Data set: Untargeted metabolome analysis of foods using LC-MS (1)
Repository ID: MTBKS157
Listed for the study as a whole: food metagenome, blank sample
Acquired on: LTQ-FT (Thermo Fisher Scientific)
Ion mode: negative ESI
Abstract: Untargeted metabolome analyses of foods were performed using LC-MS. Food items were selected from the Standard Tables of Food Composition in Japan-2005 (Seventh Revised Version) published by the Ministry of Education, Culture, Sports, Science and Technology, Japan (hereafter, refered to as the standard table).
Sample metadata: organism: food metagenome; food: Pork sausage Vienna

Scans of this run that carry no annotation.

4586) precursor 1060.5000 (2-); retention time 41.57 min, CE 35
871.4469  5
880.4620  8
968.6964  8
1028.9255  10
1029.5328  4
1032.9746  16
1037.8691  4
1042.0964  100
1043.0243  11
1993.6952  8

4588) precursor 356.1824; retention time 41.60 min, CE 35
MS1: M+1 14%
140.0901  7
152.0937  17
170.0678  18
182.0308  100
211.1315  5
241.0291  93
282.2909  6
322.0875  7
326.2614  24
338.2177  20

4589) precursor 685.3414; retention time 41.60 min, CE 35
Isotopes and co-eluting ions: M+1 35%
526.4561  9
570.3979  3
606.3774  7
623.4041  21
641.4361  100
650.5527  2
666.7933  4
667.4666  7

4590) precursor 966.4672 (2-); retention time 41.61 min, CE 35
887.5356  11
896.6031  9
905.4612  17
921.1083  8
935.5745  9
939.2834  12
942.3127  7
944.3698  7
948.3730  100
949.0468  21

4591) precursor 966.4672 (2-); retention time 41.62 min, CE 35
887.7793  3
890.7247  4
896.7451  25
905.7053  18
926.6274  5
933.4658  4
935.6015  8
942.9210  4
948.6887  100
949.5696  6

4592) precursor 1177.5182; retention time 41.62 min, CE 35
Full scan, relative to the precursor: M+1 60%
522.3517  12
898.3787  9
915.5002  14
996.4840  54
997.5525  36
1141.3910  29
1142.3231  28
1146.7346  13
1159.4622  100
1160.4922  77

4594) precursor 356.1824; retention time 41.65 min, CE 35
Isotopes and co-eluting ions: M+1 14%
113.9382  7
152.0003  19
170.1810  7
182.0283  100
241.0724  95
282.3488  5
304.2316  7
312.1919  5
326.2183  22
338.1512  20

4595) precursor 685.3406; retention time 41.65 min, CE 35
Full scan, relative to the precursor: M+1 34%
526.4327  6
606.4970  6
623.3687  18
624.4218  2
641.4869  100
649.0284  2
649.9046  2
667.3204  11
668.0406  2

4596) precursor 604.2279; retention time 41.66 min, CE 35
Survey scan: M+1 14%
437.1507  3
529.7186  3
582.6046  3
586.2441  100

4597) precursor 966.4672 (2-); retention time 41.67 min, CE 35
887.8083  7
891.7320  5
896.4641  6
897.0862  5
905.6238  9
917.6712  7
935.4276  9
939.4963  8
948.7368  100
949.5701  14

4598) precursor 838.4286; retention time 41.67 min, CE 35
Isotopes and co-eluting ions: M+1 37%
764.3454  4
776.4273  2
794.4601  100
808.5248  9
820.2763  16

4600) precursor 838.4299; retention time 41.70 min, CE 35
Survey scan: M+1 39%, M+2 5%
691.4913  3
764.5622  8
776.4247  7
794.5294  100
808.5456  10
814.2176  3
814.9147  3
820.1857  12
820.8963  4
823.2512  4

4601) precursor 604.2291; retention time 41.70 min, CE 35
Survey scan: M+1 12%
428.2574  2
437.2496  5
568.2961  4
573.3832  3
586.3668  100
595.3412  3

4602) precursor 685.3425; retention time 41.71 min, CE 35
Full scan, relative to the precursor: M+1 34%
526.2591  6
595.0066  4
606.4524  5
613.5085  5
623.4115  29
641.3863  100
649.2775  5
650.3876  5
663.2501  6
667.4676  24

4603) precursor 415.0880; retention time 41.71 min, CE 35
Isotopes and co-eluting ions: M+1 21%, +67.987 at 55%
164.8936  5
231.0673  8
249.1138  100
397.0643  13

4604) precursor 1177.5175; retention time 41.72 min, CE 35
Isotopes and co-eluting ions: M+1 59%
522.2510  12
784.1965  14
916.4712  14
978.3662  11
996.3024  85
997.4685  35
1141.4442  17
1142.5615  29
1159.5065  93
1160.5033  100

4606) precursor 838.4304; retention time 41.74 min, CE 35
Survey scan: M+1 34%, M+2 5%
691.3716  2
764.5426  4
776.4461  4
794.4402  100
808.4953  8
820.2648  15
823.2849  3

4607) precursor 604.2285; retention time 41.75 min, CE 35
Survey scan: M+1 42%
437.1178  5
568.2917  4
586.2525  100

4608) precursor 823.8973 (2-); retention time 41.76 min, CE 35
710.5089  25
716.3660  8
719.4448  7
725.5623  100
734.4407  87
735.1252  19
757.5908  19
766.6373  14
799.9871  14
805.8957  49

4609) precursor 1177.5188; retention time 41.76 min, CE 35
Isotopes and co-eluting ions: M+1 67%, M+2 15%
522.2912  9
898.6937  11
915.4852  8
933.4727  13
982.0898  5
996.4861  55
1062.7943  7
1141.4908  43
1155.7261  14
1159.4716  100

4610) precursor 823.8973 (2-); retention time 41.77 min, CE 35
710.4788  10
725.6097  85
734.6540  100
757.6650  5
766.3858  6
767.6834  6
791.0333  7
800.1149  13
806.1055  49
814.9735  10

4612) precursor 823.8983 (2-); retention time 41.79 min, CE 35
525.3480  7
710.6230  14
719.5870  18
725.3926  53
726.0318  19
734.5341  100
757.4931  8
790.9763  17
800.0547  18
806.0204  77

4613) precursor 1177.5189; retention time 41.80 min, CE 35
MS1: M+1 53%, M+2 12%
576.2919  5
703.4563  5
898.6361  6
959.0461  5
978.2798  10
996.4148  56
1141.3983  42
1146.5752  19
1148.1014  7
1159.3689  100

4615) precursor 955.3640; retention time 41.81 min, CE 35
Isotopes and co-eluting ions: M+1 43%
680.4678  4
710.4001  4
808.2978  37
893.5573  5
925.3817  2
937.3953  100

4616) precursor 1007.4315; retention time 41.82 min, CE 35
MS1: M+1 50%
538.5210  6
860.5063  9
895.9579  6
959.5208  15
962.6222  6
971.2097  6
976.7623  11
977.7358  7
984.8845  6
989.3844  100

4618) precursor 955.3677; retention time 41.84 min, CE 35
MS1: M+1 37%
680.4166  6
808.3409  40
893.4466  5
911.3396  3
937.3227  100
937.9636  4

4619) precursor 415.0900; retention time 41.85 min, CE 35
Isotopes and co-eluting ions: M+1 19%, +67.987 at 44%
164.9935  6
231.0374  4
249.0439  100
371.3899  4
385.1851  2
397.2361  8

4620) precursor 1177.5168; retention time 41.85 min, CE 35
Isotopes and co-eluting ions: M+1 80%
522.3607  11
752.3669  3
915.5167  3
933.5403  12
996.4666  51
1035.4729  5
1095.4680  6
1117.2190  4
1141.4879  20
1159.4415  100

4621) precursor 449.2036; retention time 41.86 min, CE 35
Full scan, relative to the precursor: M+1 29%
285.3404  2
333.9790  3
403.0512  3
405.4595  2
412.9624  3
414.3215  100
431.3036  89
432.3535  12

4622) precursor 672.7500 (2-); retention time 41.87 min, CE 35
606.4794  8
615.6527  5
623.7224  9
632.7530  11
633.4052  9
641.9205  18
650.9594  6
654.9312  100
663.7141  7
945.3164  7

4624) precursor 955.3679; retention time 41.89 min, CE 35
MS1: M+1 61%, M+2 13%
679.8976  3
680.5179  6
692.6060  3
808.3719  65
893.5012  5
911.2172  2
919.3683  3
931.6740  2
937.3462  100
938.0796  4

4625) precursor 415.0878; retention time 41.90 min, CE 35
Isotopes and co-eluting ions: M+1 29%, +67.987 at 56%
165.0039  5
231.1436  7
249.0353  100
397.2249  4

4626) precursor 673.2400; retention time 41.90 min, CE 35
557.8631  13
576.7662  7
584.5296  6
606.4760  11
633.1254  14
641.7820  15
651.0717  9
654.9907  100
655.9123  8
663.8394  31

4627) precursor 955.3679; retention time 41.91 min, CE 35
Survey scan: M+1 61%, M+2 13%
681.5035  5
711.2838  7
808.3864  12
809.3686  39
827.6007  6
840.5024  10
882.6794  5
912.4577  7
937.3868  31
938.3513  100

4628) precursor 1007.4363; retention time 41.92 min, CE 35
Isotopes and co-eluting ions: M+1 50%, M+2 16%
785.4573  5
860.3644  31
878.3710  4
959.4025  16
967.1056  4
976.7271  5
981.0708  10
987.1282  4
988.8746  15
989.5562  100

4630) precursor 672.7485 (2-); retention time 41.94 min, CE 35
585.6380  6
606.2675  9
615.7589  8
632.9438  20
641.7553  15
642.3641  6
650.1831  7
650.9141  8
654.9733  100
663.9485  8

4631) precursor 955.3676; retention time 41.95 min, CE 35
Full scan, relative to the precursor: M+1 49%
681.4772  6
809.4427  34
827.5897  5
868.5753  7
920.9540  7
923.7556  5
924.9382  9
934.9103  4
937.6951  22
938.3703  100

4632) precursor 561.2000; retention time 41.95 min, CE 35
293.0621  100
308.8898  52
334.9116  47
409.6592  23
457.5417  31
463.5558  25
487.1603  24
514.7377  32
516.7870  22
543.4815  90

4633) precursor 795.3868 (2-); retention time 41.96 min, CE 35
725.6567  100
734.5869  96
738.2888  12
755.2088  20
768.7432  17
772.8887  25
773.6111  13
777.5068  68
778.1232  25
785.8926  19

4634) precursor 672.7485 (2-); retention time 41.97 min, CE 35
558.0390  8
584.4809  8
615.7455  8
632.8856  25
641.9586  32
642.8558  7
650.7331  9
654.9739  100
655.8093  12
663.8362  38

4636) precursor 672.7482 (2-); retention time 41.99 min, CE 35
557.8182  14
585.0928  10
606.6717  20
615.6592  13
633.0155  32
642.0422  45
651.0403  13
654.7870  100
655.4565  85
663.8245  58

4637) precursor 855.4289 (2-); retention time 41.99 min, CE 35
758.6080  20
780.4069  17
781.3366  9
789.5818  18
811.6676  43
815.8289  13
824.7322  100
833.5003  62
834.1317  16
837.8007  30

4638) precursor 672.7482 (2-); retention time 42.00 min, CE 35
558.2193  7
606.5458  9
607.4675  7
616.0169  12
633.2864  8
642.1838  38
651.1977  13
655.1898  100
656.0735  52
664.2106  39

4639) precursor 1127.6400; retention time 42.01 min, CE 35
827.6399  65
876.4763  84
898.3765  75
955.6497  77
1011.6917  66
1015.4473  68
1048.7683  66
1083.7898  55
1096.1921  100
1109.1016  90

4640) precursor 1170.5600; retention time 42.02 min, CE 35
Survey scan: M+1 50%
755.2501  2
960.6874  4
1039.8376  6
1069.0029  4
1110.9524  2
1135.6458  6
1138.5596  5
1147.2389  4
1152.5081  100

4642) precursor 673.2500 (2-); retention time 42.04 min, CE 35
558.1027  8
607.0566  6
615.6920  7
624.9111  6
633.0267  18
642.0316  22
650.9622  21
654.9902  100
655.9095  12
663.8836  34

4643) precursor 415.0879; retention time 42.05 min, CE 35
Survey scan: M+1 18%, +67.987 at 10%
165.0951  7
165.9521  2
231.1118  8
232.1026  4
249.0798  100
250.1986  59
371.7969  2
378.0653  5
380.2216  3
398.2178  5

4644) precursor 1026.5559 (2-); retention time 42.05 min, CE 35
715.1527  61
820.2046  41
829.1656  100
830.0684  59
858.2640  91
925.3108  45
933.9939  43
942.5588  39
995.9945  35
1004.6794  42

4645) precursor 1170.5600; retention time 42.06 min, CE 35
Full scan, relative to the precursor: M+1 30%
564.7996  3
914.3429  6
1104.9663  5
1108.5178  3
1120.9875  4
1134.6173  7
1137.7014  3
1147.7715  3
1152.0294  23
1152.6783  100

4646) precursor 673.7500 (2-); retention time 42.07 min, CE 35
558.3647  14
606.9754  11
633.0483  20
642.1660  35
643.0691  23
651.0413  20
654.8483  57
655.5151  100
656.2551  11
663.9828  89

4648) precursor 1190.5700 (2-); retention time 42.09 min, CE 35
1091.6365  21
1150.4370  14
1157.0297  9
1159.2498  20
1163.5215  9
1166.3146  15
1168.2739  7
1172.0012  77
1172.6450  100
1987.5916  71

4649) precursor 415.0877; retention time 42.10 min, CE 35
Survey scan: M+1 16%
164.9185  6
231.0500  4
231.9443  6
249.1307  100
250.0797  50
372.1756  7
378.0686  3
380.3176  4
386.2298  3
398.1246  8

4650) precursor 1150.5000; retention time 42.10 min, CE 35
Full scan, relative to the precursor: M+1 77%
853.6835  4
871.4899  13
949.1931  3
951.2517  11
969.3060  50
993.0039  4
1050.0182  3
1114.5005  3
1117.4924  3
1132.4062  100

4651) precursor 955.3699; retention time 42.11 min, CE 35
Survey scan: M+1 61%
680.5991  7
808.3569  23
809.4267  44
827.4774  5
921.4911  9
925.5067  5
934.5823  6
937.5353  34
938.4456  100
939.4409  7

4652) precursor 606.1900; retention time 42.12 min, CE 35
273.8643  8
306.1382  100
440.2495  5
466.0643  6
516.5300  4
562.5507  4
570.0790  6
575.8422  14
587.2316  36
588.4399  21

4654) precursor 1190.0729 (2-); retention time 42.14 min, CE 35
1082.3787  4
1082.9924  3
1091.7031  9
1100.6696  6
1150.2079  3
1157.4824  9
1159.3311  8
1163.1644  5
1166.1445  9
1172.2511  100

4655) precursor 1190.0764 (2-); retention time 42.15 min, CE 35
1082.8224  11
1091.7585  7
1101.1879  4
1150.3350  6
1157.3882  8
1159.3230  7
1163.2450  6
1166.3424  10
1172.3547  100
1173.0498  26

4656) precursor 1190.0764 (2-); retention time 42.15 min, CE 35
829.4812  4
1060.5372  9
1082.4890  5
1091.6388  7
1157.0344  5
1159.1055  10
1165.9397  8
1168.2389  6
1172.0129  100
1904.0144  6

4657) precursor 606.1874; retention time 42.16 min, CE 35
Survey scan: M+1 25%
236.1029  7
272.1795  5
306.1255  100
461.9761  4
488.3824  5
504.7501  6
516.1056  5
560.3118  9
575.4418  14
587.6409  19

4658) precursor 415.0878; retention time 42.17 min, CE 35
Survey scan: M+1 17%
166.0922  3
189.0472  3
231.1118  5
232.0536  4
249.0574  100
250.1667  84
380.0213  9
397.3465  6
398.2183  10
399.2608  6

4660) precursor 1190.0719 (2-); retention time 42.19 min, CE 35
1083.1992  6
1091.5936  8
1100.6494  9
1150.3638  3
1156.9653  3
1157.6240  6
1159.2583  8
1163.2816  5
1166.2687  6
1172.2495  100

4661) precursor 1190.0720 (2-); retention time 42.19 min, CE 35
1060.5939  5
1082.4785  7
1091.5461  13
1108.9827  5
1150.0438  8
1157.0317  12
1158.9261  8
1162.9314  10
1167.9170  8
1172.0068  100

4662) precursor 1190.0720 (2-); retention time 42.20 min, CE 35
1068.0056  7
1082.7816  12
1091.8047  8
1100.7449  9
1150.1431  5
1157.4373  7
1163.2925  8
1166.4200  10
1172.3146  100
1173.0952  23

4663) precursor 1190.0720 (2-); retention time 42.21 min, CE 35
1083.2286  5
1091.9902  9
1101.1289  9
1150.5029  5
1159.6486  8
1163.5103  6
1166.6895  8
1172.7616  100
1173.6844  11
1988.1259  12

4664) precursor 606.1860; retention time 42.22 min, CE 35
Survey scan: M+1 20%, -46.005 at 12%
272.0571  6
306.1869  100
439.4044  6
482.0909  5
500.2041  6
563.4036  7
577.1490  9
587.4565  13
588.1140  5
597.2618  15

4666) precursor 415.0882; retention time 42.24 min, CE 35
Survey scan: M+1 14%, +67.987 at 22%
164.9702  6
230.9970  6
249.1414  100
396.9343  4

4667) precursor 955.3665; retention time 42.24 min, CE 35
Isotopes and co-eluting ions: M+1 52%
680.4875  4
710.4063  8
808.4090  72
833.7375  4
907.4572  3
911.5914  2
919.0226  3
925.5187  10
937.3539  100
938.2061  2

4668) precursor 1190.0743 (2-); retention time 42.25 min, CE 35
1060.6146  5
1082.4507  10
1091.4973  13
1104.7180  3
1157.2020  13
1159.1667  4
1162.8252  6
1166.2142  8
1167.9203  4
1171.9415  100

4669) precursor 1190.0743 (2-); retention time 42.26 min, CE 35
1046.1794  3
1082.9380  4
1083.5671  3
1100.8888  7
1150.6534  10
1157.3595  4
1159.7107  10
1163.9514  4
1172.3274  100
1173.1399  23

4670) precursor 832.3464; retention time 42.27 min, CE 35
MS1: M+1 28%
630.3160  2
814.3633  100
822.4108  3

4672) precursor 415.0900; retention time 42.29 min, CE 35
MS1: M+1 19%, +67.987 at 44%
164.9833  3
231.1338  3
249.0759  100
325.1785  3
357.2346  3
369.0655  2
397.2395  5
398.0859  2

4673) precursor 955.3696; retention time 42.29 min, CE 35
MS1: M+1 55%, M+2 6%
527.2103  4
680.2493  4
692.2642  4
710.3878  5
806.3229  3
808.3765  46
840.2696  4
907.4616  4
925.5501  31
937.3887  100

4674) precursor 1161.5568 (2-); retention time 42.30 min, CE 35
1060.7678  7
1091.6309  7
1100.7273  14
1107.8523  7
1121.4761  12
1129.8862  10
1130.5829  10
1137.3639  9
1138.8654  17
1143.5320  100

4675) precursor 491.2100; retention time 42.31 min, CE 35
237.0444  3
241.1798  2
249.1414  4
267.2378  4
429.3321  7
447.3634  3
455.3134  3
461.2809  100
462.2202  2
473.2826  7

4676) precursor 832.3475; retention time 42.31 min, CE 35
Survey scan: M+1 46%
671.3422  4
778.3755  2
814.3862  100
815.4189  3
816.1400  3

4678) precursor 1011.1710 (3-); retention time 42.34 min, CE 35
717.1278  43
930.7854  54
935.5105  23
945.7179  77
951.4177  40
989.1034  27
990.6808  40
995.2441  100
1104.5579  20
1435.1885  25

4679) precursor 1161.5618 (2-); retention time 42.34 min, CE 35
925.6697  4
1082.2244  4
1091.6077  7
1128.7769  11
1134.5168  9
1139.5531  7
1143.1879  12
1143.9275  100
1147.3221  5
1555.7031  5

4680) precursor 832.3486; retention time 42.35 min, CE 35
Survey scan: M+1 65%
710.4953  2
814.3489  100
815.2906  4

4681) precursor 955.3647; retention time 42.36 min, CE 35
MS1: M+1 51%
527.2698  5
808.4069  37
817.1809  4
887.4034  5
895.6176  5
905.1317  4
911.4083  4
925.5731  43
934.5897  5
937.4039  100

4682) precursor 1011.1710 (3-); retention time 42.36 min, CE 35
860.1863  35
925.5320  41
930.9347  100
945.4279  37
946.4739  29
951.2715  44
990.5717  82
992.4904  69
994.8212  43
1104.6223  41

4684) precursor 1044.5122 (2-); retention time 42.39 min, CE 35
931.2030  7
937.0436  12
946.0598  15
954.9829  17
1004.4994  14
1013.6053  13
1017.6101  14
1020.5291  11
1026.4573  100
1027.0695  9

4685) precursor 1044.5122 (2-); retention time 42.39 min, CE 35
937.2046  9
946.2386  21
954.8917  7
955.5145  6
1004.7074  5
1013.4827  8
1014.1642  4
1017.5925  4
1020.4360  4
1026.6602  100

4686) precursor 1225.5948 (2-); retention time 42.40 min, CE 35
1103.5189  7
1112.5002  7
1127.4624  12
1185.4893  8
1192.9209  7
1194.6133  10
1198.6326  8
1202.2026  5
1207.7642  100
1970.6832  11

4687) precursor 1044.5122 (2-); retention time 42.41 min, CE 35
937.3302  13
938.0359  9
946.2998  22
955.4728  22
1011.9398  6
1013.7693  11
1017.9385  6
1020.7676  7
1026.8436  100
1027.4773  30

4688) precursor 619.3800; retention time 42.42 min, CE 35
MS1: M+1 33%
209.1974  100
323.2328  16
409.4384  14
460.5117  60
475.3148  34
504.3010  34
517.2689  23
574.8088  14
575.5557  14
601.1567  35

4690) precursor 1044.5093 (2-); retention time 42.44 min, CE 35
936.9524  4
937.5760  6
946.2704  24
955.2744  12
1004.7738  7
1013.4645  6
1014.0837  7
1017.6561  7
1020.5032  4
1026.7081  100

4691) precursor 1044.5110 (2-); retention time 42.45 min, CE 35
936.9978  14
946.1257  22
955.0494  12
1004.4227  5
1011.5317  6
1013.5461  12
1017.3978  6
1020.4343  7
1026.4683  100
1027.0767  5

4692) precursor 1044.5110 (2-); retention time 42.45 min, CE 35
922.4800  3
937.4296  9
938.0848  4
946.5006  19
955.4630  13
956.1422  4
1012.0542  6
1013.9252  7
1017.8615  5
1027.0834  100

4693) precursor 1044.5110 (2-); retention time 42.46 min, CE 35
925.0139  6
937.9454  15
946.4564  7
947.1370  21
955.9141  14
1012.4409  9
1014.6030  10
1018.3280  7
1027.0593  24
1027.7268  100

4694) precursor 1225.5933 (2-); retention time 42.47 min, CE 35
1112.3711  8
1118.0347  12
1127.3806  25
1182.5685  9
1185.6385  10
1193.1304  19
1194.7830  24
1201.8403  29
1207.5165  100
1208.1362  85

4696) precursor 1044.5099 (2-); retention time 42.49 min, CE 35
937.1826  13
946.2296  19
955.2656  14
1011.7227  4
1013.5598  8
1014.1606  5
1017.4265  3
1020.8467  6
1022.7323  4
1026.7129  100

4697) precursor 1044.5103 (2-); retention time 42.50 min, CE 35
931.0570  4
936.9740  12
946.0013  18
954.9651  14
1004.3928  6
1013.5426  10
1017.4780  7
1020.4667  5
1022.4497  5
1026.4788  100

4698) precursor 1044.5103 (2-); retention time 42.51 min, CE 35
937.3928  9
938.0447  4
946.3921  15
947.0052  8
955.5170  14
1012.2740  5
1013.8901  11
1017.9648  7
1020.9309  4
1027.0616  100

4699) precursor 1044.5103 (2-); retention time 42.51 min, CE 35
937.7833  8
946.5137  8
947.1356  14
955.7295  17
1005.4186  8
1014.3175  11
1018.3127  8
1023.3436  8
1026.9705  41
1027.5914  100

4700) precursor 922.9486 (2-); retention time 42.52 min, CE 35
881.4611  9
882.8760  7
883.5182  8
890.1386  9
892.1684  12
895.8630  10
896.6724  23
899.0131  5
904.9902  81
905.6093  100

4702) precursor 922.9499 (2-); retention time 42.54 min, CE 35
847.5216  2
881.2801  3
882.7303  4
890.1738  4
892.0818  8
895.9662  8
896.6048  12
899.0806  3
901.1785  2
905.0746  100

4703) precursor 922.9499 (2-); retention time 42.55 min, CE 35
881.2832  3
883.3170  4
890.3325  6
892.3547  6
896.2768  14
896.9836  5
901.1527  3
905.2374  100
906.0173  9

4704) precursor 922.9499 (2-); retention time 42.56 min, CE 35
882.0798  3
883.3881  4
890.6718  5
891.8620  3
892.5994  4
896.2853  9
897.1669  12
901.3024  3
905.3738  100
906.1443  30

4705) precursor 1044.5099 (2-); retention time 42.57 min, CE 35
923.1158  4
938.0541  10
946.9965  21
956.2051  16
1005.5048  9
1012.4803  4
1014.7126  13
1018.9001  5
1023.6172  5
1027.5150  100

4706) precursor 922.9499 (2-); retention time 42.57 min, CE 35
882.0414  5
884.0239  6
891.0120  5
892.6540  5
893.3183  4
896.8588  16
897.4956  13
900.1193  5
905.8514  100
906.5257  49

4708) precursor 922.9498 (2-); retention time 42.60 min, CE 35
881.2775  4
882.1906  2
883.2421  4
890.3576  4
892.2241  5
896.2917  15
897.0457  3
899.1929  2
905.2421  100
906.0593  11

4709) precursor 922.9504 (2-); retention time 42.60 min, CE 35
849.4872  2
880.9932  4
882.8510  5
890.0424  6
891.9373  6
896.2856  14
899.2350  3
900.9536  3
905.1441  100

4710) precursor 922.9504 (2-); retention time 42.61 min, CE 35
883.3705  3
884.1644  3
890.5222  3
891.1416  2
892.6556  4
896.4230  6
897.1252  12
900.4912  2
905.6197  100
906.5464  6

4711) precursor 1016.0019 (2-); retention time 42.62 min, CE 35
921.9833  3
937.1671  12
946.3102  12
954.9624  8
975.9536  4
985.1227  9
988.9026  4
989.5271  4
992.7234  3
998.2600  100

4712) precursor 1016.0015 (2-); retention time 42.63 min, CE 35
924.0056  5
937.0126  12
945.9977  16
955.0660  8
975.9092  8
985.1018  13
992.0791  7
994.0308  8
997.9288  100
998.6558  8

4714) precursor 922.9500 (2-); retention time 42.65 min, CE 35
847.6629  2
882.7492  2
889.9118  9
892.0080  5
896.3584  19
899.1922  3
900.8040  2
905.0885  100
905.9698  5

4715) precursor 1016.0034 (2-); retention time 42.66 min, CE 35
924.4429  5
937.2983  10
945.9789  23
946.6855  5
954.9648  10
976.1439  8
985.0795  18
992.0242  5
997.9479  100
998.5490  85

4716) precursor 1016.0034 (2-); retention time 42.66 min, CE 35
915.2290  5
937.1818  22
945.9951  13
955.0558  14
976.2964  5
984.7703  7
992.1276  5
994.0767  8
997.9368  100
998.6615  9

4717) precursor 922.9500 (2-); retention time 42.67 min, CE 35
680.4558  3
874.9288  4
881.4822  3
883.7974  4
890.6204  6
897.1373  14
899.8580  8
905.6699  100
906.6006  9
1119.4443  4

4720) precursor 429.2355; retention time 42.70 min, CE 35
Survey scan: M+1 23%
385.1249  2
399.3431  100
411.2698  40

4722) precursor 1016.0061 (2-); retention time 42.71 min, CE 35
924.6086  7
940.2781  8
946.2919  11
955.4946  16
976.1740  10
985.2018  8
992.5256  9
997.9896  100
998.6024  86
1988.5707  15

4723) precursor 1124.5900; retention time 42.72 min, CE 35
780.4275  43
803.6582  21
817.6168  23
922.8461  25
999.7065  40
1006.9564  26
1075.2147  50
1080.8317  41
1106.1475  100
1107.2478  21

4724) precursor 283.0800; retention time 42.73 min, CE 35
84.9591  8
94.9347  5
102.9130  6
112.9411  100
175.0298  68
225.1406  5
239.0721  13
253.2318  6
256.1755  4
265.0573  17

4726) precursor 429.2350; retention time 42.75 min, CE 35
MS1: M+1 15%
369.3307  3
399.2930  100
411.3012  35

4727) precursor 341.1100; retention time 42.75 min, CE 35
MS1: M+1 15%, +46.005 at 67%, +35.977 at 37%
113.0399  38
160.9973  32
178.9619  100
281.1794  22
295.1122  22
295.9585  20
297.0871  35
303.0646  25
305.0823  18
323.1591  34

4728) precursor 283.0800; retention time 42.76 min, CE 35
84.9695  6
94.8608  6
102.9769  3
112.9027  100
174.9984  69
182.9829  3
239.0456  10
240.1136  4
265.0703  15
266.0934  3

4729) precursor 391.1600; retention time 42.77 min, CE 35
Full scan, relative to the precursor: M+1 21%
124.9952  29
203.1438  21
220.9507  34
289.0659  24
329.0682  46
345.1442  67
347.2807  19
354.7491  26
371.2713  27
373.2003  100

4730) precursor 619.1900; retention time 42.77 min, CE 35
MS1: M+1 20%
324.3848  5
420.7697  3
457.2555  4
475.2098  100
517.1196  45
517.7545  5
557.1654  12
573.2556  8
582.9058  4
600.3719  6
